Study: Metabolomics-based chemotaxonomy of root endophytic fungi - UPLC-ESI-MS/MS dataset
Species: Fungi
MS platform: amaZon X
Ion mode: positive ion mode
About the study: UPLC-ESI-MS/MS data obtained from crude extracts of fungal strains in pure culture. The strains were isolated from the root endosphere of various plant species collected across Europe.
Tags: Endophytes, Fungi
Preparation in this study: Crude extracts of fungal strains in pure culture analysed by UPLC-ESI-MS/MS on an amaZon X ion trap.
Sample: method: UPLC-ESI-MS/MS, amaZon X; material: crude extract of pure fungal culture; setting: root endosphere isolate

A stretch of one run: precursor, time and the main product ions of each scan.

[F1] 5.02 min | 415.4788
197.0421;8 224.9815;58 225.9650;8 226.9591;20 294.9888;8 308.9859;100 309.9557;14 310.9783;36 318.9667;14 324.9755;25 326.9943;11 336.9622;13 346.9781;12 379.0541;22 381.0080;11 396.9994;56 398.0280;12 398.9912;14

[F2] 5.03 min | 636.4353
205.0500;7 248.9942;6 293.0092;9 335.0917;6 353.1742;8 376.2010;13 503.1970;7 547.2475;6 574.0759;5 575.2424;5 591.2534;43 591.9894;6 592.3019;10 601.0383;9 602.1942;6 618.1681;6 619.2199;100 620.0516;20

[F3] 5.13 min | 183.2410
122.1481;21 123.0338;48 137.1152;100 153.0824;20 163.0793;10

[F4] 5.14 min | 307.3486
135.1407;9 145.0561;26 147.0794;8 159.1456;10 161.1018;27 173.1577;37 177.1456;41 187.0835;8 189.0659;11 196.0502;8 201.1060;23 211.0710;15 219.0862;77 220.1425;10 229.1608;44 247.1009;100 265.0844;41 289.0956;22

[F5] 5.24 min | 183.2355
119.1136;11 123.0680;99 135.1456;14 139.0527;38 141.0217;61 141.9287;33 153.1237;100 159.8506;85 165.1792;34

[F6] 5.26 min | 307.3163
135.0728;21 145.1241;14 159.0849;16 161.0815;17 173.1510;21 177.0617;22 183.1313;12 187.0758;14 189.0865;18 201.1222;31 211.0935;16 217.1270;11 219.0822;36 229.1218;39 247.0960;100 265.0822;51 279.0783;11 289.1171;18

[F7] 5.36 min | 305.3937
147.1171;33 159.1144;23 161.1057;14 175.0538;55 177.0828;30 185.0584;14 187.0886;14 189.1414;12 199.0942;44 203.0936;60 205.0464;31 217.1030;44 223.0436;28 227.1106;13 245.0621;38 263.0767;100 264.1034;18 265.0343;48

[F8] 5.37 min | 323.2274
159.0917;8 161.1333;13 189.1202;6 199.1364;14 205.1128;11 217.1308;21 223.0766;15 227.1167;13 235.0605;6 245.0855;31 246.0761;6 263.1000;85 264.1524;9 265.0527;42 277.0720;33 278.0984;5 305.0939;100 306.1200;16

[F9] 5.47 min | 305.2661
147.1228;33 159.0837;24 161.1399;19 175.0936;69 177.0815;40 185.0964;13 187.0446;15 199.0898;45 203.0896;55 205.0640;41 217.1353;41 221.0807;14 223.0369;35 227.1400;24 244.1127;50 245.0892;70 263.0847;100 265.0604;39

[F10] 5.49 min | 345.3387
161.1466;18 178.9899;35 219.1782;25 257.0772;67 282.0838;18 285.0673;18 290.9904;24 300.0763;55 303.9794;23 309.1824;29 317.3662;18 321.9491;23 326.0902;100 327.1237;65 328.1163;95 329.2337;29 335.8969;26 338.2406;24

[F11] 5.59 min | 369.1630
295.0867;10 306.8705;8 307.9884;51 309.0415;13 323.0391;17 324.0168;14 324.9872;7 334.8736;8 335.0865;12 336.1107;8 337.0471;27 337.9677;10 347.9447;9 349.0539;54 351.0734;19 353.0324;66 354.0130;100 355.0625;10

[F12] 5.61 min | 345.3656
162.0531;5 183.1663;8 213.1347;8 249.0093;12 276.0530;7 284.9619;100 285.8675;8 286.1220;8 300.1033;6 302.0174;6 303.0071;10 309.0968;10 312.9929;66 317.0314;5 325.9937;14 326.2367;5 327.0265;15 327.1941;8
